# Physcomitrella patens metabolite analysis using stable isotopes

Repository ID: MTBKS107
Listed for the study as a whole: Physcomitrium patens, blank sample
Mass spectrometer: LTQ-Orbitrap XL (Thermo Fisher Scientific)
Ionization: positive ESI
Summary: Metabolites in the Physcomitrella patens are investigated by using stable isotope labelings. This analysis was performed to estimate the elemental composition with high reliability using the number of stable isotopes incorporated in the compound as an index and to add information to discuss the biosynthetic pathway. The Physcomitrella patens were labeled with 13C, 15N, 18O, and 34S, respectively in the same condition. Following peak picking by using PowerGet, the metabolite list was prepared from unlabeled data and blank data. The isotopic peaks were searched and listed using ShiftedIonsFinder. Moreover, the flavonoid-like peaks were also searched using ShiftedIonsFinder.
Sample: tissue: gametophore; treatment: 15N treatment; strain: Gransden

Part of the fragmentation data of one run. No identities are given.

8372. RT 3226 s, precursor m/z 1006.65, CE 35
- ++++ (over 50%): 665.45
- +++ (20 to 50%): 361.31 666.50
- ++ (5 to 20%): 362.32 363.34 523.25 573.57 647.57 648.51 809.14 810.14
- + (up to 5%): 359.21 555.55 574.55 791.41 826.71 827.56

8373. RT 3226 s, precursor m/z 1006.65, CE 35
- ++++ (over 50%): 362.34 665.32 667.24 695.37 696.51 750.15 751.88 829.41 948.09 950.23
- +++ (20 to 50%): 391.58 481.26 559.45 623.54 665.98 684.55 744.58 756.41 778.42 897.00 934.08 991.19

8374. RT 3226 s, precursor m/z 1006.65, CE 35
- ++++ (over 50%): 665.30 749.28 895.50 970.34
- +++ (20 to 50%): 361.30 461.01 479.58 481.58 561.78 683.91 695.50 774.28 896.85 942.19 943.43 962.53
- ++ (5 to 20%): 403.38 567.55 645.44 648.81 923.46 988.50

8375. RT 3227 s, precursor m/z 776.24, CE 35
- ++++ (over 50%): 281.03 429.02 502.99 740.47
- +++ (20 to 50%): 267.06 341.02 355.15 371.18 444.75 502.39
- ++ (5 to 20%): 297.16 298.91 370.48 379.31 445.36 493.38 495.59 518.78 739.73 757.51 758.47 759.22

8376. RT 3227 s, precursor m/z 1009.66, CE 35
- ++++ (over 50%): 605.48 668.69 750.53 754.59 989.13 991.45
- +++ (20 to 50%): 320.17 361.87 362.51 363.37 428.24 494.17 523.49 526.26 591.45 665.68 666.30 667.46 696.47 811.64 896.52 927.34

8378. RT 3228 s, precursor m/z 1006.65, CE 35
- ++++ (over 50%): 665.46
- +++ (20 to 50%): 361.32 666.59
- ++ (5 to 20%): 362.34 363.42 523.23 573.46 647.51 648.52 809.27 810.31 827.10
- + (up to 5%): 359.21 553.40 555.45 574.59 791.35 792.35 828.26

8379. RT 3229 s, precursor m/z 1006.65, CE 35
- ++++ (over 50%): 439.53 665.29 695.50 740.45 895.38 988.63
- +++ (20 to 50%): 333.25 353.35 361.37 377.43 378.58 459.63 531.10 647.76 721.51 725.69 729.85 755.42 757.73 827.19 924.70 925.40

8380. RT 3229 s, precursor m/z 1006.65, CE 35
- ++++ (over 50%): 361.36 362.42 665.31 667.39 695.52 776.17 846.28
- +++ (20 to 50%): 317.25 330.73 462.67 471.20 481.30 571.62 573.63 613.21 648.68 666.50 749.42 792.08 892.72 944.75 989.61

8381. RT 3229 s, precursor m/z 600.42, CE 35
- ++++ (over 50%): 221.09 507.37 508.36 581.59 582.45
- +++ (20 to 50%): 233.09 255.26 365.30 383.32 567.54
- ++ (5 to 20%): 203.21 209.23 222.11 237.22 263.32 269.37 273.26 299.38 360.38 391.36 490.52 549.29

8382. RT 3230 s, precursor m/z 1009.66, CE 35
- ++++ (over 50%): 666.35 667.36 668.42 827.87 846.78 896.34
- +++ (20 to 50%): 362.48 363.65 366.52 482.62 497.51 520.47 524.44 585.47 686.55 696.76 779.60 794.52 809.87 894.79 928.19 1009.95

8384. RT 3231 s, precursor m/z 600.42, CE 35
- ++++ (over 50%): 507.36 581.59
- +++ (20 to 50%): 221.13 508.37 582.48
- ++ (5 to 20%): 207.15 209.21 223.23 233.28 255.25 281.20 287.25 299.36 365.34 377.32 383.40 419.25 441.39 493.26 563.34 567.33 580.88

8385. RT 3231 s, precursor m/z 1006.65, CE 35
- ++++ (over 50%): 361.46 513.45 666.36 682.57 695.19 890.90 895.43 925.91 989.33
- +++ (20 to 50%): 297.28 311.57 362.20 480.53 624.24 665.36 679.63 696.31 709.99 714.16 875.84 932.32 943.51

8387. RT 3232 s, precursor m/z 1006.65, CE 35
- ++++ (over 50%): 665.47 895.43
- +++ (20 to 50%): 353.15 361.21 638.35 695.51 749.53 809.38 961.21 989.32
- ++ (5 to 20%): 433.29 481.35 548.20 573.89 628.41 682.56 717.42 726.88 875.95 889.54 952.42 988.24

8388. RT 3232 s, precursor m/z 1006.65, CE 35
- ++++ (over 50%): 749.46 895.95
- +++ (20 to 50%): 311.48 666.50 695.75 750.48 883.49 989.85 992.08
- ++ (5 to 20%): 346.24 361.81 550.53 614.66 657.46 658.29 710.78 751.22 795.70 809.23 811.12 896.76 897.65

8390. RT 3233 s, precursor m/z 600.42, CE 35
- ++++ (over 50%): 507.36 581.44
- +++ (20 to 50%): 221.28 508.41 582.44
- ++ (5 to 20%): 209.17 233.16 237.32 255.28 273.33 287.30 299.32 361.42 365.37 377.27 383.29 391.40 441.46 493.39 520.37 563.46 564.46

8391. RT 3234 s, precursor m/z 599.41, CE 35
- ++++ (over 50%): 507.44 581.37
- ++ (5 to 20%): 221.23 359.33 377.32 391.37 441.37 489.31 493.24 563.41
- + (up to 5%): 209.12 223.23 233.31 247.16 281.20 287.27 299.29 364.40 365.32 373.34 419.40 431.21

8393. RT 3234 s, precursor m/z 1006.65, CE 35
- ++++ (over 50%): 568.98 666.56 695.38
- +++ (20 to 50%): 361.26 424.28 529.47 547.42 615.17 648.71 682.87 710.60 740.57 749.57 826.22 891.84 896.21 961.88 971.28 974.90 989.23
- ++ (5 to 20%): 685.49 717.19

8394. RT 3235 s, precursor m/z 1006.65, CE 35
- ++++ (over 50%): 665.63
- +++ (20 to 50%): 287.37 361.07 453.38 473.15 537.63 542.73 647.66 664.96 695.57 727.25 790.83 924.55 987.65
- ++ (5 to 20%): 307.16 317.54 417.44 481.35 555.34 827.07 903.59 921.58

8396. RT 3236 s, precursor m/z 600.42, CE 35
- ++++ (over 50%): 507.33 581.37
- +++ (20 to 50%): 221.14 508.34 582.43
- ++ (5 to 20%): 207.13 209.22 233.20 237.33 255.24 281.22 287.30 299.22 359.31 364.33 365.38 377.27 391.22 441.36 493.34 520.35 563.49

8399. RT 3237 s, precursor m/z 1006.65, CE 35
- ++++ (over 50%): 359.53 535.35 665.27 666.61 749.32 896.24
- +++ (20 to 50%): 315.27 357.29 432.17 517.49 555.40 609.55 653.39 681.31 696.61 827.85 863.39 884.46 891.62 925.65 926.46 989.57

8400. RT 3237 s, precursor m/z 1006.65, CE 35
- ++++ (over 50%): 361.09 362.12 667.01 810.87 829.27 878.53 958.57 990.21 990.96
- +++ (20 to 50%): 403.32 481.59 574.96 665.86 749.37 766.15 828.35 845.56 895.52 896.57 922.18 963.16 992.52

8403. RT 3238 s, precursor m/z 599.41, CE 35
- ++++ (over 50%): 507.37 508.37 581.41 582.43
- +++ (20 to 50%): 221.12
- ++ (5 to 20%): 207.22 209.19 222.15 233.27 237.23 247.32 281.33 287.24 299.27 359.38 364.45 365.34 377.33 391.35 441.42 563.43 564.38

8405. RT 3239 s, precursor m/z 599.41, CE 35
- ++++ (over 50%): 508.40 509.39 583.45
- +++ (20 to 50%): 582.42
- ++ (5 to 20%): 209.15 221.22 222.19 223.33 287.35 352.29 353.42 365.29 366.32 378.27 379.30 393.42 443.44 495.40 507.34 521.37 564.30 565.52

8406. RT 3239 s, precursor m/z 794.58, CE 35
- ++++ (over 50%): 616.30
- ++ (5 to 20%): 337.40 598.47 759.38 760.40 777.91
- + (up to 5%): 284.31 335.36 339.31 357.08 532.67 570.42 650.14 695.53 714.56 727.77 741.81 742.58 749.51

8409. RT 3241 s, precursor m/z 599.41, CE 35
- ++++ (over 50%): 507.38 508.44 581.39 582.48
- +++ (20 to 50%): 221.17
- ++ (5 to 20%): 207.20 209.27 222.20 233.27 247.32 281.22 287.28 299.18 359.34 365.30 377.23 391.38 392.31 441.38 442.36 563.43 564.41

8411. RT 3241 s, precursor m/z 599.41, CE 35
- ++++ (over 50%): 509.45 583.41
- +++ (20 to 50%): 508.47
- ++ (5 to 20%): 221.22 222.31 282.28 299.34 353.29 378.35 392.31 491.39 521.08 565.37 582.39
- + (up to 5%): 209.29 223.28 237.19 365.32 366.31 403.48 507.52 527.35

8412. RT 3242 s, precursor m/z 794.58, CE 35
- ++++ (over 50%): 616.47
- ++ (5 to 20%): 337.24 533.60 597.82 615.55 732.42 746.52 777.42
- + (up to 5%): 286.13 335.38 358.09 374.08 449.61 479.06 504.09 508.05 509.63 598.78 628.75 657.50 662.33 727.56

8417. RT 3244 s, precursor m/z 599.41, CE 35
- ++++ (over 50%): 508.58 509.51 583.43
- ++ (5 to 20%): 221.08 222.18 352.05 353.34 378.29 379.20 507.44 521.41 565.45 582.65
- + (up to 5%): 209.27 223.25 282.27 365.36 374.50 419.40 443.44 491.11 494.66

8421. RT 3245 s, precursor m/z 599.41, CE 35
- ++++ (over 50%): 507.37 508.37 581.38 582.44
- +++ (20 to 50%): 221.16
- ++ (5 to 20%): 207.21 209.29 237.20 281.15 299.26 359.36 364.38 365.31 377.34 378.32 391.26 441.34 493.30 563.41 564.42
- + (up to 5%): 233.20 442.36

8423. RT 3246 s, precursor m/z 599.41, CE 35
- ++++ (over 50%): 508.50 509.38 583.41
- +++ (20 to 50%): 582.36
- ++ (5 to 20%): 221.14 222.17 223.20 352.41 353.43 366.31 378.33 379.33 443.41 491.43 495.42 507.58 521.12 565.53
- + (up to 5%): 209.24 237.32 365.33 442.33

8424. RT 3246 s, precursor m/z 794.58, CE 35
- ++++ (over 50%): 616.55
- +++ (20 to 50%): 598.66 615.64
- ++ (5 to 20%): 263.36 732.46 777.70
- + (up to 5%): 267.17 284.31 337.31 339.20 343.28 353.16 355.07 375.62 446.47 531.27 557.44 606.15 721.46 731.12 760.49 778.37

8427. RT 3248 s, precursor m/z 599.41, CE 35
- ++++ (over 50%): 507.37 508.32 581.45 582.42
- +++ (20 to 50%): 221.10
- ++ (5 to 20%): 209.22 222.22 233.15 237.25 287.22 359.30 364.30 365.35 377.25 378.31 391.33 415.34 441.29 442.33 520.21 563.47 564.44

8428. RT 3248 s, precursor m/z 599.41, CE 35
- ++++ (over 50%): 508.42 509.42 583.43
- ++ (5 to 20%): 221.24 222.19 352.37 353.38 379.38 392.26 442.39 443.40 507.45 521.46 565.49 582.42
- + (up to 5%): 234.29 281.13 287.27 367.28 494.22 527.39 547.48

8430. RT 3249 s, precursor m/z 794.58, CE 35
- ++++ (over 50%): 616.62
- +++ (20 to 50%): 615.49
- ++ (5 to 20%): 503.77 598.43 685.21 732.40 760.20
- + (up to 5%): 335.31 342.99 371.45 504.64 507.11 507.87 517.56 539.58 557.41 569.85 580.50 583.49 597.43 714.01 763.92

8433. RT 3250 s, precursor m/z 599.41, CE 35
- ++++ (over 50%): 507.41 508.42 581.45 582.39
- +++ (20 to 50%): 221.22
- ++ (5 to 20%): 222.17 233.27 237.25 281.15 299.29 352.28 377.31 378.31 391.39 441.31 442.35 490.43 493.29 520.35 563.46 564.40
- + (up to 5%): 365.29

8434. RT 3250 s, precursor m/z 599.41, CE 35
- ++++ (over 50%): 509.45 583.39
- +++ (20 to 50%): 508.41 582.37
- ++ (5 to 20%): 221.17 222.22 223.26 234.20 352.33 353.35 378.31 392.43 443.40 507.57 521.20 565.52
- + (up to 5%): 209.25 286.16 299.28 360.40 361.40 366.26

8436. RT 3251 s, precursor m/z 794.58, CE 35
- ++++ (over 50%): 616.52
- +++ (20 to 50%): 615.49
- ++ (5 to 20%): 283.22 505.72 597.42 598.54 714.75 732.40 751.61 760.17 777.18 778.01
- + (up to 5%): 239.48 281.25 296.50 319.30 367.19 369.34 491.31 521.50 546.50 745.76

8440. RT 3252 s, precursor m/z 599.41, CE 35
- ++++ (over 50%): 508.46 509.45 583.46
- ++ (5 to 20%): 209.21 221.20 222.26 223.26 352.25 353.29 366.41 378.37 379.32 392.35 393.33 443.41 507.43 521.41 526.83 545.54 565.58 582.55
- + (up to 5%): 301.34

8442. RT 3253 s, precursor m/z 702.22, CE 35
- ++++ (over 50%): 429.09 445.05
- +++ (20 to 50%): 281.12 341.18 354.97 371.10 665.98 666.71
- ++ (5 to 20%): 207.14 223.09 267.20 297.00 314.60 518.89 683.62 684.70 685.40
- + (up to 5%): 249.15 358.70 462.82 650.20 655.57

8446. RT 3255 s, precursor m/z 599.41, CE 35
- ++++ (over 50%): 508.60 509.39 583.46
- ++ (5 to 20%): 209.25 221.20 222.24 223.17 237.32 299.11 300.23 352.08 353.29 360.40 365.30 366.40 378.38 392.36 393.42 507.70 521.33 565.27 582.79

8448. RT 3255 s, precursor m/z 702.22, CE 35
- ++++ (over 50%): 371.01 429.02 445.05 666.55
- +++ (20 to 50%): 355.13
- ++ (5 to 20%): 207.16 223.08 251.05 267.13 281.15 296.93 314.59 341.14 683.65 684.88
- + (up to 5%): 249.00 358.59 462.88 503.12 518.76 650.57 665.13

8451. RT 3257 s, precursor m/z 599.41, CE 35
- ++++ (over 50%): 507.39 508.36 581.43 582.42
- +++ (20 to 50%): 221.21
- ++ (5 to 20%): 207.25 209.25 233.31 237.01 299.12 352.28 359.34 364.40 365.28 377.33 378.31 391.37 419.47 441.36 520.28 563.37 564.47

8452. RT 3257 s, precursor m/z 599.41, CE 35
- ++++ (over 50%): 509.39 583.43
- +++ (20 to 50%): 508.40 582.68
- ++ (5 to 20%): 208.49 210.24 221.22 222.27 223.25 237.14 300.26 352.43 353.33 377.36 393.31 442.13 443.26 491.37 507.63 521.53 545.33 565.29

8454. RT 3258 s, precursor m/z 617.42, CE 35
- ++++ (over 50%): 598.49 599.38
- +++ (20 to 50%): 335.54 524.28 525.38
- ++ (5 to 20%): 221.16 285.05 286.21 287.32 299.34 309.45 336.56 391.33 431.41 523.31 543.02 580.40 581.35
- + (up to 5%): 310.46 312.32 365.27 389.45

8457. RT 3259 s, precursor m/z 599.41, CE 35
- ++++ (over 50%): 507.38 581.44
- +++ (20 to 50%): 221.15 508.38 582.47
- ++ (5 to 20%): 207.20 209.19 233.30 281.21 299.32 359.21 364.31 365.34 377.39 391.26 419.37 441.41 563.45 564.51
- + (up to 5%): 373.32 493.42 543.37

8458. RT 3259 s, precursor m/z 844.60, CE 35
- ++++ (over 50%): 361.25 665.40 809.53
- +++ (20 to 50%): 785.74 808.87 827.17
- ++ (5 to 20%): 269.56 377.24 527.32 531.33 537.25 573.31 664.41 681.29 743.32 755.44 784.61 791.66 798.67 799.56 825.68 844.86

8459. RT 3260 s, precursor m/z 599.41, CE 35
- ++++ (over 50%): 509.45 583.46
- +++ (20 to 50%): 508.39
- ++ (5 to 20%): 207.26 209.31 221.08 222.25 223.32 233.21 237.21 287.39 352.36 353.41 378.33 379.38 393.45 443.44 507.65 520.46 521.40 565.57 582.42

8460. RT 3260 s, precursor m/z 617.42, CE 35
- ++++ (over 50%): 524.39 598.42 599.36
- +++ (20 to 50%): 525.42
- ++ (5 to 20%): 221.18 222.24 233.12 286.19 287.18 288.35 299.32 309.45 313.16 335.47 336.45 391.36 431.36 523.43 542.43 580.31 581.31
- + (up to 5%): 506.44

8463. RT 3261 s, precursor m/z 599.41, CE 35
- ++++ (over 50%): 507.38 508.34 581.34 582.43
- +++ (20 to 50%): 221.11
- ++ (5 to 20%): 207.16 209.22 222.19 233.26 299.19 352.35 359.22 364.38 365.24 377.33 391.39 441.31 563.37 564.51
- + (up to 5%): 287.29 419.41 543.41

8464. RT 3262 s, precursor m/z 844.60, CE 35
- ++++ (over 50%): 361.42 665.53 809.23
- +++ (20 to 50%): 327.43 826.90
- ++ (5 to 20%): 351.17 359.07 411.25 455.61 505.49 541.75 696.37 730.70 784.15 785.39 791.32 799.37 808.57 809.89 815.94 825.07 825.71

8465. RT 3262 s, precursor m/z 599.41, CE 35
- ++++ (over 50%): 509.36 583.46
- +++ (20 to 50%): 508.40
- ++ (5 to 20%): 209.16 221.14 222.18 223.23 287.30 352.37 353.34 360.37 366.32 378.28 379.35 393.35 419.25 442.44 443.30 507.60 521.36 565.38 582.61

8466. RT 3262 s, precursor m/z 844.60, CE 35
- ++++ (over 50%): 327.28 666.53 809.76 827.35
- +++ (20 to 50%): 272.48 325.36 328.28 421.21 430.90 495.17 528.36 542.31 589.39 616.42 648.65 744.96 774.60 785.46 810.51 813.50 828.44
- ++ (5 to 20%): 714.36

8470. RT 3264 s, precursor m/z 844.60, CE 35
- ++++ (over 50%): 665.55 809.35
- +++ (20 to 50%): 327.37 361.28 826.03
- ++ (5 to 20%): 289.48 393.45 403.49 486.84 526.97 527.60 535.33 616.60 645.67 686.29 749.69 754.69 762.83 763.52 785.66 791.38 827.15

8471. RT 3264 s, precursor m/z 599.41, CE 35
- ++++ (over 50%): 508.38 509.38 583.47
- +++ (20 to 50%): 582.63
- ++ (5 to 20%): 209.26 221.23 222.26 223.29 274.43 300.34 353.38 378.28 379.41 392.29 393.28 443.39 491.41 507.41 521.37 527.49 564.53 565.36

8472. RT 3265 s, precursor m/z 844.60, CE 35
- ++++ (over 50%): 827.18
- +++ (20 to 50%): 327.34 361.43 379.86 396.36 409.14 503.34 507.02 539.41 550.13 574.69 591.17 666.70 673.38 701.73 729.55 733.86 762.31 800.23 810.25 828.22 829.43

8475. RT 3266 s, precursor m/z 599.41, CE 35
- ++++ (over 50%): 507.39 508.37 581.38 582.41
- +++ (20 to 50%): 221.14
- ++ (5 to 20%): 207.12 222.13 237.18 299.38 365.26 377.27 378.37 391.38 441.38 442.33 490.47 563.40 564.49
- + (up to 5%): 209.33 247.24 359.37 364.32

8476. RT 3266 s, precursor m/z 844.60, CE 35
- ++++ (over 50%): 665.46 808.98
- +++ (20 to 50%): 361.31 809.62 827.11
- ++ (5 to 20%): 269.36 441.57 457.50 499.37 502.21 523.31 527.29 541.46 573.51 621.58 628.69 647.66 749.32 784.32 799.35 817.39 826.06

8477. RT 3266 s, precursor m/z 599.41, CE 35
- ++++ (over 50%): 509.39 583.33
- +++ (20 to 50%): 508.51
- ++ (5 to 20%): 221.14 222.21 353.26 507.40 565.41
- + (up to 5%): 207.17 209.15 223.20 366.39 374.25 375.39 377.08 378.39 379.30 442.46 443.44 491.49 521.43 543.31

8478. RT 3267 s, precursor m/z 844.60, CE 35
- ++++ (over 50%): 527.46 666.59 810.37
- +++ (20 to 50%): 327.06 350.44 355.08 361.40 362.33 541.15 665.51 801.63 827.48 828.39 829.06
- ++ (5 to 20%): 300.43 325.48 328.40 335.49 429.49 452.52 659.51 675.40

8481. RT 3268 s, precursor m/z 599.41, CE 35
- ++++ (over 50%): 507.31 508.37 581.45 582.40
- +++ (20 to 50%): 221.18
- ++ (5 to 20%): 209.19 233.20 247.22 359.31 364.36 365.29 377.31 391.34 441.30 563.47 564.39
- + (up to 5%): 207.19 281.21 299.36 378.30 489.41 493.37
